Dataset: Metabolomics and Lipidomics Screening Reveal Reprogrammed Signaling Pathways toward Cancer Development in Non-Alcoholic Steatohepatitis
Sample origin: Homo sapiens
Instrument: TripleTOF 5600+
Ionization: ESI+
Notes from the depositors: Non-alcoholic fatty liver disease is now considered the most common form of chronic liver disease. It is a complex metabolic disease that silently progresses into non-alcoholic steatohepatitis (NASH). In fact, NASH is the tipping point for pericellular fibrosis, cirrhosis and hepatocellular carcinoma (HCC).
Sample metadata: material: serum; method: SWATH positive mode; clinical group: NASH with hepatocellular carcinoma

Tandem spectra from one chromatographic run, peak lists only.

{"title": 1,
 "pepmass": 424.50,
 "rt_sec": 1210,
 "peaks": {"357.282": 340, "373.286": 338, "375.297": 616, "385.307": 434, "387.309": 379, "389.343": 469, "401.275": 377, "403.329": 762, "405.341": 400, "409.310": 312, "411.324": 407, "413.339": 1000, "415.291": 454, "421.336": 669}}

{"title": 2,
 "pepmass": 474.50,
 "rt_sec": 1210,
 "peaks": {"411.322": 436, "413.338": 365, "429.336": 690, "431.350": 440, "445.328": 307, "447.347": 1000, "448.348": 364, "449.358": 494, "450.365": 274, "461.324": 312, "463.338": 299, "465.355": 829, "466.343": 524, "467.354": 409}}

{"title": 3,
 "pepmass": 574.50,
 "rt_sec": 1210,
 "peaks": {"279.232": 367, "371.227": 373, "496.417": 361, "517.363": 366, "519.397": 339, "533.379": 321, "551.382": 434, "555.359": 462, "556.438": 1000, "557.448": 636, "559.468": 589, "560.471": 321, "561.406": 629, "571.340": 739}}

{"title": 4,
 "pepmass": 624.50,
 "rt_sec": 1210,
 "peaks": {"355.069": 479, "600.466": 668, "601.470": 395, "603.410": 389, "605.394": 551, "610.179": 748, "611.183": 581, "612.181": 493, "615.357": 408, "615.430": 396, "617.414": 591, "619.405": 429, "621.403": 1000, "622.405": 436}}

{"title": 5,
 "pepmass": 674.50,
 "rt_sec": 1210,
 "peaks": {"184.073": 1000, "653.438": 177, "654.444": 150, "655.422": 127, "657.396": 101, "659.398": 137, "661.402": 118, "662.391": 59, "663.416": 124, "664.452": 66, "665.426": 254, "666.440": 96, "667.433": 124, "671.423": 86}}

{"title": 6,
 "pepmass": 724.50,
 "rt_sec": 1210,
 "peaks": {"184.075": 908, "654.432": 174, "701.560": 175, "703.573": 953, "704.579": 438, "705.578": 178, "709.454": 221, "711.482": 745, "712.494": 302, "713.496": 1000, "714.496": 469, "715.488": 394, "716.525": 156, "722.544": 129}}

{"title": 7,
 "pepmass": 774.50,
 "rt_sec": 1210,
 "peaks": {"184.072": 419, "185.075": 46, "737.441": 60, "753.471": 74, "754.489": 47, "755.495": 26, "756.552": 63, "757.560": 39, "758.567": 1000, "759.571": 542, "760.574": 209, "761.571": 67, "766.558": 30, "767.557": 33}}

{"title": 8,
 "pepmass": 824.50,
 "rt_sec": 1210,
 "peaks": {"184.071": 403, "761.449": 129, "803.528": 167, "804.541": 360, "805.561": 136, "806.565": 1000, "807.568": 568, "808.572": 570, "809.581": 229, "814.514": 146, "818.507": 211, "820.519": 839, "821.521": 489, "822.531": 231}}

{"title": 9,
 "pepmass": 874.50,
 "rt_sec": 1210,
 "peaks": {"599.506": 616, "600.490": 370, "852.592": 377, "855.548": 343, "856.545": 612, "858.494": 392, "863.542": 440, "864.516": 368, "867.567": 381, "869.533": 1000, "870.072": 481, "870.559": 358, "871.519": 470, "872.525": 617}}

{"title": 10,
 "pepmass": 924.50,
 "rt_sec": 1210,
 "peaks": {"627.525": 443, "901.572": 375, "902.547": 736, "906.252": 453, "906.671": 1000, "907.268": 361, "907.635": 648, "908.255": 414, "909.253": 468, "913.588": 352, "914.106": 532, "914.588": 352, "918.554": 404, "922.012": 403}}

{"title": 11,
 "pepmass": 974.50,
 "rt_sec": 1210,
 "peaks": {"487.339": 695, "503.309": 577, "525.290": 658, "951.625": 835, "955.663": 678, "959.170": 751, "959.481": 725, "960.174": 660, "961.545": 545, "962.579": 1000, "966.684": 728, "967.063": 588, "967.670": 588, "968.456": 636}}

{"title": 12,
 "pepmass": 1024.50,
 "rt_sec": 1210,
 "peaks": {"548.345": 660, "713.500": 392, "1002.376": 424, "1010.676": 738, "1011.681": 565, "1012.727": 680, "1013.366": 506, "1013.627": 542, "1015.602": 543, "1016.595": 468, "1019.515": 587, "1019.669": 528, "1021.613": 1000, "1022.518": 470}}

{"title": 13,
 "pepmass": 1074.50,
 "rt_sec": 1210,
 "peaks": {"546.335": 490, "1054.735": 768, "1055.661": 429, "1057.689": 408, "1060.552": 475, "1063.461": 478, "1063.588": 1000, "1065.719": 433, "1067.604": 588, "1068.528": 453, "1069.683": 499, "1071.700": 499, "1072.153": 408, "1072.262": 408}}

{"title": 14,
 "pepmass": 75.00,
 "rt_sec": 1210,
 "peaks": {"53.003": 172, "53.040": 64, "55.055": 24, "56.050": 24, "57.056": 27, "58.030": 28, "59.049": 1000, "60.050": 93, "60.079": 34, "61.030": 192, "67.054": 24, "68.057": 30, "69.044": 201, "70.066": 52}}

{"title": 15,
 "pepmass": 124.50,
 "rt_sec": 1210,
 "peaks": {"58.066": 586, "59.050": 560, "59.072": 182, "65.039": 344, "72.082": 146, "73.065": 256, "77.039": 128, "79.055": 126, "91.054": 108, "108.083": 210, "118.087": 1000, "119.089": 124, "121.030": 362, "122.094": 165}}

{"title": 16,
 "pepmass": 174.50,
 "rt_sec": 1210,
 "peaks": {"73.065": 127, "91.052": 125, "102.092": 215, "117.060": 148, "135.043": 145, "135.106": 124, "149.024": 557, "150.025": 115, "158.098": 119, "158.155": 1000, "159.159": 148, "162.112": 126, "163.122": 152, "170.093": 126}}

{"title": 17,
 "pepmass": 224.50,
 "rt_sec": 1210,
 "peaks": {"131.087": 231, "145.102": 197, "147.111": 193, "149.023": 1000, "159.065": 307, "161.095": 173, "173.081": 162, "205.158": 794, "206.162": 161, "207.170": 354, "217.111": 218, "217.161": 177, "219.173": 211, "220.182": 292}}

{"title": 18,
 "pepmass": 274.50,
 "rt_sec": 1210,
 "peaks": {"57.069": 35, "81.069": 20, "95.085": 19, "121.026": 31, "133.096": 24, "149.022": 1000, "150.026": 180, "158.153": 23, "201.047": 25, "205.085": 63, "245.224": 16, "256.295": 55, "270.277": 170, "271.281": 32}}

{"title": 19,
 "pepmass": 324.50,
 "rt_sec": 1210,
 "peaks": {"95.085": 433, "106.085": 413, "147.078": 708, "197.926": 576, "277.213": 849, "281.246": 1000, "283.259": 525, "299.260": 455, "301.138": 465, "304.300": 695, "305.250": 489, "309.238": 715, "317.112": 711, "321.237": 530}}

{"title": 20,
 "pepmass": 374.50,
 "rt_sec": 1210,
 "peaks": {"149.024": 1000, "199.926": 343, "259.204": 390, "319.256": 353, "331.265": 703, "343.264": 832, "349.275": 616, "351.309": 383, "355.074": 412, "357.283": 305, "361.272": 592, "366.298": 414, "368.313": 320, "369.311": 299}}

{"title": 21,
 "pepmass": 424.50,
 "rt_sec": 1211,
 "peaks": {"357.280": 698, "373.282": 430, "375.296": 712, "385.309": 516, "387.323": 508, "389.336": 607, "391.297": 502, "393.308": 417, "403.333": 989, "405.338": 621, "411.327": 410, "413.345": 1000, "419.311": 451, "421.327": 849}}

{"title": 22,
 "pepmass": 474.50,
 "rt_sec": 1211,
 "peaks": {"411.323": 419, "413.338": 411, "429.333": 622, "430.337": 246, "431.347": 495, "445.327": 256, "447.343": 1000, "448.342": 359, "449.357": 537, "461.319": 294, "463.339": 249, "465.356": 746, "466.353": 401, "467.362": 388}}

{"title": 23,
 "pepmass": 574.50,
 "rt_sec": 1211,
 "peaks": {"279.231": 486, "371.227": 449, "517.361": 305, "551.385": 465, "555.354": 308, "556.437": 1000, "557.365": 304, "557.454": 647, "559.388": 305, "559.474": 713, "561.404": 570, "567.332": 352, "571.336": 691, "572.335": 362}}

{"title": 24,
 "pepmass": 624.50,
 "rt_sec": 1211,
 "peaks": {"355.070": 616, "540.450": 617, "600.468": 764, "601.471": 441, "605.383": 475, "610.182": 1000, "611.179": 667, "612.181": 429, "615.434": 478, "617.448": 350, "618.397": 348, "619.386": 354, "621.396": 874, "622.406": 455}}

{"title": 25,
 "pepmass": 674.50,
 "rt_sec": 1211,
 "peaks": {"184.074": 1000, "185.075": 89, "650.458": 63, "651.395": 76, "653.438": 250, "654.439": 98, "657.362": 62, "659.394": 129, "661.413": 161, "662.421": 69, "663.426": 126, "665.430": 193, "670.465": 91, "671.455": 95}}

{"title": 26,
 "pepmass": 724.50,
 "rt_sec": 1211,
 "peaks": {"184.073": 957, "652.410": 180, "654.417": 262, "703.570": 893, "704.569": 462, "705.567": 253, "709.449": 299, "711.478": 709, "712.482": 372, "713.497": 1000, "714.496": 476, "715.488": 322, "716.502": 285, "717.535": 172}}

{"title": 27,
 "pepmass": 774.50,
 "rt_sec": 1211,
 "peaks": {"184.073": 392, "185.077": 48, "737.444": 66, "753.476": 67, "754.489": 42, "755.484": 29, "756.538": 64, "757.553": 32, "758.570": 1000, "759.572": 564, "760.576": 209, "761.577": 59, "766.562": 28, "770.500": 36}}

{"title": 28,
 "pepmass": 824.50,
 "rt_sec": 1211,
 "peaks": {"184.073": 388, "307.259": 143, "803.527": 332, "804.543": 440, "805.549": 215, "806.562": 1000, "807.570": 603, "808.581": 615, "809.583": 280, "810.563": 258, "811.516": 133, "820.526": 850, "821.532": 510, "822.528": 291}}

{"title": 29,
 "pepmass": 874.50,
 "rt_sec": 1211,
 "peaks": {"599.507": 564, "600.506": 336, "850.541": 336, "851.594": 389, "854.561": 357, "855.531": 402, "856.571": 424, "857.526": 446, "861.447": 307, "863.560": 556, "869.559": 1000, "870.066": 373, "870.560": 625, "871.573": 393}}

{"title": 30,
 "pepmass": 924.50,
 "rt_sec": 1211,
 "peaks": {"692.414": 254, "796.537": 253, "901.516": 363, "902.095": 270, "902.510": 290, "906.255": 406, "906.665": 1000, "907.670": 531, "913.583": 396, "914.014": 260, "914.113": 250, "919.606": 376, "920.566": 251, "922.681": 356}}

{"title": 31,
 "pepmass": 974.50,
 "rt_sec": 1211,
 "peaks": {"487.334": 384, "503.313": 470, "950.582": 427, "953.633": 460, "957.653": 397, "958.634": 460, "964.549": 1000, "966.683": 428, "967.717": 474, "968.059": 430, "968.636": 972, "969.215": 397, "971.644": 429, "972.613": 381}}

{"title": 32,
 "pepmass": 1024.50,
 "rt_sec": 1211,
 "peaks": {"546.326": 714, "581.240": 736, "1001.590": 1000, "1002.083": 728, "1002.660": 818, "1006.845": 965, "1009.637": 731, "1010.580": 850, "1012.531": 730, "1015.724": 700, "1016.981": 733, "1018.635": 947, "1020.720": 911, "1022.566": 701}}

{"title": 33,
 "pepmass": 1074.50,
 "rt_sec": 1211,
 "peaks": {"1053.976": 495, "1054.604": 457, "1055.394": 383, "1055.551": 1000, "1055.697": 422, "1057.570": 419, "1057.708": 498, "1063.586": 732, "1066.667": 499, "1067.632": 635, "1068.782": 422, "1069.650": 405, "1071.573": 384, "1072.641": 579}}

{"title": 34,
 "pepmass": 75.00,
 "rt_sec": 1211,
 "peaks": {"50.014": 14, "53.001": 138, "53.037": 54, "54.000": 24, "55.051": 28, "58.868": 24, "59.048": 1000, "60.051": 73, "60.078": 41, "61.026": 83, "65.037": 40, "69.043": 169, "70.065": 73, "72.080": 45}}

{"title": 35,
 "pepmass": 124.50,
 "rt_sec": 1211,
 "peaks": {"58.065": 766, "59.048": 538, "59.072": 120, "65.038": 319, "72.079": 127, "73.064": 192, "77.037": 124, "91.052": 119, "93.055": 184, "108.079": 125, "115.090": 244, "118.085": 1000, "121.027": 325, "122.096": 244}}

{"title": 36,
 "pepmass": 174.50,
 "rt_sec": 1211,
 "peaks": {"73.065": 140, "93.066": 111, "102.092": 185, "105.069": 123, "135.042": 161, "135.097": 131, "143.083": 127, "145.097": 117, "149.022": 472, "149.120": 142, "158.154": 1000, "162.112": 191, "163.038": 151, "165.122": 154}}

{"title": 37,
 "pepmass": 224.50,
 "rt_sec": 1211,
 "peaks": {"121.028": 135, "131.084": 152, "133.100": 136, "140.998": 140, "145.101": 196, "149.021": 1000, "159.064": 275, "159.114": 173, "205.158": 780, "206.162": 231, "207.170": 292, "217.107": 380, "219.174": 182, "220.182": 246}}

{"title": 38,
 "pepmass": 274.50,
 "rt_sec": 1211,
 "peaks": {"57.070": 31, "81.070": 19, "121.029": 34, "149.024": 1000, "150.028": 90, "158.156": 34, "201.049": 25, "205.087": 69, "251.201": 18, "256.303": 66, "261.225": 20, "263.241": 18, "270.281": 205, "271.284": 55}}

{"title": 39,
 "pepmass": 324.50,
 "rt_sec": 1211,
 "peaks": {"106.083": 314, "135.118": 332, "147.080": 453, "277.217": 520, "281.249": 1000, "282.252": 386, "283.266": 361, "299.262": 302, "301.142": 384, "304.301": 772, "305.297": 292, "309.242": 566, "317.112": 405, "321.241": 803}}

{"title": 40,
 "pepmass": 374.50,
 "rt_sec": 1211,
 "peaks": {"149.024": 1000, "319.262": 309, "331.263": 575, "333.283": 381, "343.261": 668, "344.264": 305, "345.280": 496, "349.278": 296, "351.301": 282, "357.281": 326, "361.274": 576, "363.295": 493, "366.300": 463, "368.314": 294}}

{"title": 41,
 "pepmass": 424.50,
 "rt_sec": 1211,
 "peaks": {"357.279": 322, "375.287": 652, "385.304": 451, "387.320": 370, "389.333": 477, "393.306": 338, "403.329": 716, "405.330": 421, "411.321": 561, "413.336": 709, "414.332": 322, "419.316": 296, "421.325": 1000, "422.334": 343}}

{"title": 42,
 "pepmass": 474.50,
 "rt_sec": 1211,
 "peaks": {"403.331": 248, "411.324": 497, "413.335": 320, "429.333": 674, "431.347": 435, "445.327": 316, "447.344": 1000, "448.347": 374, "449.354": 517, "461.322": 316, "463.334": 325, "465.353": 885, "466.350": 441, "467.368": 308}}

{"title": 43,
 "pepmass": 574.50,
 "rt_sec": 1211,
 "peaks": {"279.231": 513, "371.227": 478, "517.367": 447, "551.376": 571, "553.387": 437, "555.363": 525, "556.442": 979, "557.450": 618, "559.378": 498, "559.473": 703, "561.403": 1000, "562.374": 689, "567.327": 562, "571.341": 967}}

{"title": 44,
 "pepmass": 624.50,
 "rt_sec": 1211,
 "peaks": {"355.072": 456, "540.449": 410, "600.468": 611, "601.469": 411, "603.399": 431, "605.400": 707, "609.466": 423, "610.182": 776, "611.180": 455, "612.185": 420, "617.439": 467, "619.405": 370, "621.398": 1000, "622.402": 406}}

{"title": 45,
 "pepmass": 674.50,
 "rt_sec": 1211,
 "peaks": {"184.072": 1000, "584.469": 69, "651.420": 117, "653.435": 173, "654.435": 84, "655.398": 99, "659.389": 67, "661.384": 132, "663.420": 129, "664.430": 89, "665.421": 200, "666.438": 91, "667.430": 81, "672.484": 75}}

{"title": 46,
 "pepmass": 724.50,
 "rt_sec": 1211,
 "peaks": {"184.071": 901, "652.419": 128, "654.431": 161, "703.564": 1000, "704.574": 497, "705.569": 181, "709.454": 237, "711.480": 764, "712.482": 393, "713.491": 771, "714.498": 293, "715.486": 277, "716.511": 238, "722.526": 178}}

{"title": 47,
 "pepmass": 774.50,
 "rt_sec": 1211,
 "peaks": {"184.072": 443, "185.074": 58, "737.445": 39, "751.483": 25, "753.474": 70, "754.472": 27, "756.550": 83, "757.549": 36, "758.563": 1000, "759.567": 533, "760.572": 199, "761.572": 56, "766.538": 33, "772.530": 30}}

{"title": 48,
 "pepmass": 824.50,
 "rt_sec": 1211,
 "peaks": {"184.074": 333, "761.450": 165, "801.434": 139, "803.528": 246, "804.553": 405, "805.545": 204, "806.570": 998, "807.574": 542, "808.580": 552, "809.580": 276, "818.500": 179, "820.525": 1000, "821.528": 578, "822.522": 299}}

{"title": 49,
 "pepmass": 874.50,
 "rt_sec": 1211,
 "peaks": {"599.492": 635, "851.536": 742, "855.544": 808, "856.577": 874, "858.031": 774, "858.521": 1000, "859.517": 696, "860.522": 613, "861.022": 874, "862.574": 763, "869.562": 636, "870.063": 734, "870.553": 767, "871.537": 684}}

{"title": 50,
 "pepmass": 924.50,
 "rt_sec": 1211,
 "peaks": {"627.535": 336, "901.552": 477, "902.573": 361, "904.620": 380, "905.491": 360, "905.556": 308, "906.519": 318, "906.682": 1000, "907.590": 381, "907.679": 383, "911.577": 309, "913.550": 351, "914.091": 375, "914.588": 490}}

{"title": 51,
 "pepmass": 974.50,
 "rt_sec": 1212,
 "peaks": {"487.318": 578, "503.303": 1000, "519.304": 530, "796.527": 539, "951.321": 676, "953.596": 747, "958.590": 611, "962.540": 698, "963.585": 572, "965.507": 611, "968.573": 570, "969.508": 769, "970.606": 615, "970.699": 574}}

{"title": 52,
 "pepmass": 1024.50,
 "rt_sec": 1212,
 "peaks": {"546.327": 585, "563.322": 475, "1001.598": 726, "1004.447": 634, "1006.649": 613, "1009.584": 637, "1010.724": 1000, "1012.543": 497, "1012.683": 546, "1013.573": 500, "1013.683": 771, "1016.586": 547, "1019.669": 571, "1022.560": 962}}

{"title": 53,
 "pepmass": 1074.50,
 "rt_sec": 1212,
 "peaks": {"1051.670": 389, "1054.764": 406, "1056.722": 454, "1057.597": 292, "1058.703": 309, "1059.904": 292, "1061.608": 327, "1063.588": 1000, "1064.583": 554, "1064.746": 325, "1065.662": 360, "1068.691": 458, "1070.708": 326, "1072.736": 294}}

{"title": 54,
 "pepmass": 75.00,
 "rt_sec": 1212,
 "peaks": {"50.017": 29, "53.002": 160, "53.038": 64, "56.047": 38, "58.028": 16, "58.066": 29, "59.048": 1000, "60.047": 54, "60.079": 16, "61.029": 132, "63.021": 21, "65.038": 33, "69.043": 129, "70.063": 28}}

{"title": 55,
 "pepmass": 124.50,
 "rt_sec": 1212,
 "peaks": {"55.054": 159, "58.066": 641, "59.050": 440, "59.072": 168, "65.039": 294, "72.083": 156, "73.065": 249, "77.039": 139, "91.055": 115, "93.037": 113, "107.071": 168, "108.080": 161, "118.088": 1000, "121.030": 352}}

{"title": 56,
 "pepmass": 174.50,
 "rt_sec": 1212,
 "peaks": {"102.090": 113, "107.048": 105, "135.044": 206, "135.102": 135, "143.075": 101, "149.021": 392, "150.027": 131, "155.097": 114, "158.153": 1000, "159.158": 117, "161.099": 114, "162.113": 188, "169.074": 107, "170.094": 139}}

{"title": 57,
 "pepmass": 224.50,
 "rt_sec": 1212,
 "peaks": {"117.066": 145, "119.084": 138, "133.101": 129, "145.096": 144, "149.021": 1000, "159.062": 192, "203.140": 126, "205.158": 736, "207.156": 219, "214.152": 126, "217.110": 145, "219.173": 157, "220.182": 263, "221.169": 211}}

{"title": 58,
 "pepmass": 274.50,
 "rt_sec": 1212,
 "peaks": {"57.070": 37, "67.055": 13, "74.096": 19, "81.070": 16, "95.085": 15, "121.028": 30, "149.023": 1000, "150.026": 127, "158.155": 31, "201.048": 21, "205.086": 58, "256.300": 63, "270.281": 218, "271.283": 49}}

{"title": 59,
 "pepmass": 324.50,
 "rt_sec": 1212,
 "peaks": {"81.071": 297, "106.087": 438, "123.117": 297, "147.081": 356, "197.928": 356, "277.216": 674, "281.247": 1000, "283.261": 388, "299.256": 406, "301.142": 522, "304.299": 649, "309.247": 515, "317.116": 483, "321.240": 545}}

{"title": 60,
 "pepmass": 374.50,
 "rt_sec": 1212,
 "peaks": {"149.023": 1000, "319.261": 464, "331.262": 610, "333.280": 421, "343.262": 657, "345.275": 525, "349.271": 556, "351.301": 362, "361.273": 397, "363.297": 427, "366.295": 482, "367.302": 406, "369.315": 414, "371.312": 354}}

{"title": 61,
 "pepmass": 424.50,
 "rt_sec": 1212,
 "peaks": {"357.281": 542, "373.278": 397, "375.292": 786, "385.304": 583, "387.309": 547, "389.341": 615, "391.303": 541, "393.312": 396, "403.317": 875, "405.333": 620, "411.327": 530, "413.334": 1000, "415.303": 479, "421.330": 851}}

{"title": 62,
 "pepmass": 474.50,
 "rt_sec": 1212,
 "peaks": {"411.326": 416, "413.337": 271, "429.335": 607, "431.351": 323, "445.331": 320, "447.344": 1000, "448.352": 348, "449.359": 407, "461.320": 316, "463.335": 259, "465.357": 734, "466.351": 375, "467.369": 269, "468.381": 216}}

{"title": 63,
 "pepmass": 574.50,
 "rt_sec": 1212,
 "peaks": {"279.229": 520, "371.226": 636, "551.378": 771, "555.351": 586, "556.442": 1000, "557.448": 783, "559.374": 492, "559.469": 935, "561.303": 619, "561.403": 686, "563.329": 627, "569.312": 463, "571.339": 949, "572.340": 482}}

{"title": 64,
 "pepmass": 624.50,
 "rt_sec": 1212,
 "peaks": {"355.067": 621, "600.464": 799, "602.414": 384, "603.386": 487, "605.415": 526, "609.438": 579, "610.182": 832, "611.181": 635, "612.183": 497, "615.432": 508, "617.381": 446, "619.403": 435, "621.398": 1000, "622.404": 583}}

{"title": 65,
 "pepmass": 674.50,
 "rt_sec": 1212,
 "peaks": {"184.072": 1000, "185.075": 75, "651.443": 75, "653.433": 226, "654.440": 115, "657.382": 76, "659.384": 84, "661.408": 164, "663.416": 102, "664.423": 105, "665.422": 222, "666.443": 71, "667.434": 97, "671.448": 66}}

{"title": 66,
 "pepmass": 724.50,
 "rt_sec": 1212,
 "peaks": {"184.074": 1000, "654.428": 164, "702.524": 177, "703.571": 868, "704.575": 521, "709.448": 338, "710.454": 164, "711.485": 779, "712.482": 409, "713.495": 864, "714.492": 565, "715.499": 380, "716.514": 174, "717.543": 171}}

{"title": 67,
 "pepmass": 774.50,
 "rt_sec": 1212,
 "peaks": {"184.074": 403, "185.078": 58, "737.456": 48, "753.473": 56, "754.494": 31, "755.483": 25, "756.547": 56, "757.565": 65, "758.223": 23, "758.569": 1000, "759.574": 559, "760.579": 205, "761.563": 63, "770.521": 33}}

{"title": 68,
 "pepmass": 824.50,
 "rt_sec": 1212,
 "peaks": {"184.074": 401, "803.532": 210, "804.546": 332, "805.545": 274, "806.576": 1000, "807.573": 618, "808.580": 553, "809.580": 323, "811.525": 143, "812.541": 228, "818.523": 172, "820.527": 827, "821.529": 541, "822.524": 206}}

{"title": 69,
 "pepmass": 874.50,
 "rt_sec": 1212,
 "peaks": {"577.513": 356, "599.505": 461, "603.532": 371, "607.575": 286, "623.506": 311, "796.534": 310, "851.768": 286, "853.615": 330, "856.536": 432, "857.517": 398, "860.517": 289, "864.598": 316, "869.556": 1000, "870.064": 367}}

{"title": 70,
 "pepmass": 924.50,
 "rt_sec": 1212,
 "peaks": {"902.547": 402, "904.482": 444, "905.565": 345, "906.667": 1000, "906.782": 359, "907.669": 696, "908.648": 444, "909.548": 525, "911.544": 501, "913.576": 405, "920.507": 350, "921.517": 448, "922.495": 406, "922.650": 504}}

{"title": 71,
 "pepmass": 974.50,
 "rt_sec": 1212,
 "peaks": {"487.330": 413, "504.311": 449, "525.297": 415, "950.607": 1000, "951.614": 889, "952.595": 484, "956.555": 542, "956.635": 423, "960.138": 601, "965.517": 487, "966.675": 427, "967.607": 524, "970.543": 760, "972.626": 448}}

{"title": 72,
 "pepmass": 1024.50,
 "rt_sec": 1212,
 "peaks": {"526.282": 571, "532.359": 689, "545.323": 678, "548.339": 583, "1001.587": 657, "1003.692": 553, "1005.666": 787, "1008.688": 526, "1010.682": 685, "1013.625": 791, "1016.620": 715, "1017.506": 525, "1020.628": 1000, "1021.617": 929}}

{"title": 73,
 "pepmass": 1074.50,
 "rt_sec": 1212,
 "peaks": {"548.351": 604, "577.377": 620, "591.276": 547, "713.468": 625, "1052.606": 526, "1053.604": 782, "1055.771": 654, "1057.652": 1000, "1059.656": 523, "1064.646": 712, "1065.622": 529, "1066.625": 554, "1066.731": 659, "1068.791": 711}}

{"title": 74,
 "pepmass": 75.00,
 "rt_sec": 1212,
 "peaks": {"50.016": 48, "51.023": 24, "53.002": 54, "53.037": 49, "56.047": 23, "57.035": 47, "58.067": 32, "59.049": 1000, "60.046": 92, "60.079": 44, "61.032": 130, "65.041": 33, "69.042": 98, "72.079": 31}}

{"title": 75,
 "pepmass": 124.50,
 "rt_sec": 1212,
 "peaks": {"58.066": 516, "59.050": 518, "61.034": 114, "65.039": 337, "72.080": 196, "73.065": 174, "79.058": 140, "91.054": 179, "107.073": 113, "114.091": 112, "118.087": 1000, "120.078": 124, "121.029": 240, "122.097": 286}}

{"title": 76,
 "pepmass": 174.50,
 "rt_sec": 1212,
 "peaks": {"102.087": 107, "121.028": 109, "133.064": 122, "135.042": 209, "135.107": 126, "149.023": 400, "150.026": 124, "158.099": 175, "158.153": 1000, "159.088": 98, "162.114": 132, "163.044": 151, "163.127": 106, "172.103": 93}}

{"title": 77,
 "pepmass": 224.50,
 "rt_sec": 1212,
 "peaks": {"93.071": 143, "119.087": 190, "141.000": 149, "149.023": 1000, "159.064": 166, "173.084": 173, "177.055": 168, "203.140": 167, "205.157": 719, "206.162": 184, "217.110": 282, "219.171": 317, "220.185": 280, "221.155": 182}}

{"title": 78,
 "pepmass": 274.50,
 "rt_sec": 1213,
 "peaks": {"57.070": 41, "81.071": 21, "95.086": 18, "121.025": 37, "149.023": 1000, "150.027": 134, "158.155": 40, "201.050": 18, "205.085": 64, "251.196": 18, "256.302": 80, "263.236": 20, "270.280": 240, "271.280": 65}}

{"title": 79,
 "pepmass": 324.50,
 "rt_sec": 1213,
 "peaks": {"106.086": 368, "119.084": 204, "135.117": 190, "147.079": 340, "263.233": 194, "281.245": 1000, "282.251": 243, "283.258": 361, "293.243": 233, "299.259": 255, "304.297": 366, "309.241": 292, "317.112": 333, "321.237": 511}}

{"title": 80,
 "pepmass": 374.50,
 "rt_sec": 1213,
 "peaks": {"149.025": 1000, "315.273": 190, "331.268": 383, "333.280": 239, "343.264": 417, "345.280": 231, "349.277": 280, "351.309": 208, "357.282": 320, "361.270": 274, "363.293": 208, "366.298": 410, "367.300": 176, "369.313": 299}}

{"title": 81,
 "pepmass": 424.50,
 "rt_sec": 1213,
 "peaks": {"185.116": 890, "375.290": 526, "385.305": 590, "387.315": 398, "389.338": 612, "391.306": 475, "393.308": 464, "401.299": 408, "403.333": 853, "405.332": 505, "411.314": 431, "413.334": 750, "415.290": 649, "421.332": 1000}}

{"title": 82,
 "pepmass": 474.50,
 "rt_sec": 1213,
 "peaks": {"403.349": 307, "411.324": 498, "413.337": 374, "429.336": 662, "431.351": 447, "445.334": 307, "447.348": 1000, "448.347": 433, "449.361": 496, "461.319": 305, "465.356": 763, "466.347": 410, "467.365": 422, "468.378": 336}}

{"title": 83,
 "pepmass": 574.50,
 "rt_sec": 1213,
 "peaks": {"279.230": 486, "371.227": 451, "517.372": 509, "555.356": 454, "556.440": 908, "557.449": 760, "559.468": 832, "560.470": 398, "561.299": 364, "561.398": 554, "562.387": 423, "563.314": 494, "571.337": 1000, "572.350": 442}}

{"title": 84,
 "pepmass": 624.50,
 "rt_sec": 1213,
 "peaks": {"355.068": 449, "540.444": 391, "600.462": 538, "601.446": 832, "605.373": 338, "607.430": 500, "609.342": 344, "609.460": 366, "610.181": 732, "611.188": 448, "615.422": 658, "617.421": 406, "621.401": 1000, "622.396": 397}}

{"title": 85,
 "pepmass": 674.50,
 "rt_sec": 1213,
 "peaks": {"184.072": 1000, "185.074": 80, "584.463": 78, "651.458": 70, "653.437": 205, "654.432": 88, "655.401": 122, "659.390": 166, "661.392": 92, "663.406": 116, "665.417": 169, "666.436": 80, "670.453": 69, "672.481": 84}}

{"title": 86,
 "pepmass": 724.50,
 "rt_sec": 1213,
 "peaks": {"184.074": 1000, "652.415": 213, "654.422": 203, "703.574": 938, "704.577": 436, "709.441": 408, "710.465": 218, "711.484": 825, "712.489": 318, "713.494": 850, "714.504": 379, "715.501": 341, "716.504": 304, "717.546": 132}}

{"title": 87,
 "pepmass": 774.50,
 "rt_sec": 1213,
 "peaks": {"184.074": 405, "185.078": 49, "737.455": 40, "753.480": 70, "754.481": 53, "756.552": 49, "758.572": 1000, "759.231": 19, "759.575": 528, "760.575": 192, "761.583": 63, "766.566": 26, "767.536": 23, "771.489": 24}}

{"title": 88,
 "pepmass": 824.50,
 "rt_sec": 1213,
 "peaks": {"184.073": 370, "761.450": 144, "803.525": 331, "804.032": 142, "804.537": 443, "805.547": 273, "806.569": 1000, "807.570": 498, "808.581": 558, "809.586": 249, "810.571": 137, "820.528": 708, "821.528": 387, "822.526": 129}}

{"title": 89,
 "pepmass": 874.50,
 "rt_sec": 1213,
 "peaks": {"599.499": 1000, "600.499": 550, "853.533": 712, "855.551": 471, "856.493": 500, "858.541": 714, "861.540": 473, "864.500": 446, "866.580": 445, "867.536": 475, "868.505": 663, "869.555": 562, "870.061": 649, "870.550": 779}}

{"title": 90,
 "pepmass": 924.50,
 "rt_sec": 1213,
 "peaks": {"487.339": 570, "627.528": 628, "900.584": 572, "902.533": 820, "903.518": 555, "906.663": 1000, "907.661": 840, "911.028": 529, "913.605": 891, "914.586": 736, "920.587": 557, "922.001": 712, "922.475": 578, "922.579": 755}}

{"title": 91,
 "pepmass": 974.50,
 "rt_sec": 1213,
 "peaks": {"503.318": 618, "525.308": 469, "529.339": 602, "532.377": 429, "547.328": 418, "711.460": 476, "951.593": 593, "952.578": 806, "957.655": 456, "962.612": 828, "962.987": 513, "966.721": 498, "968.610": 791, "969.547": 1000}}
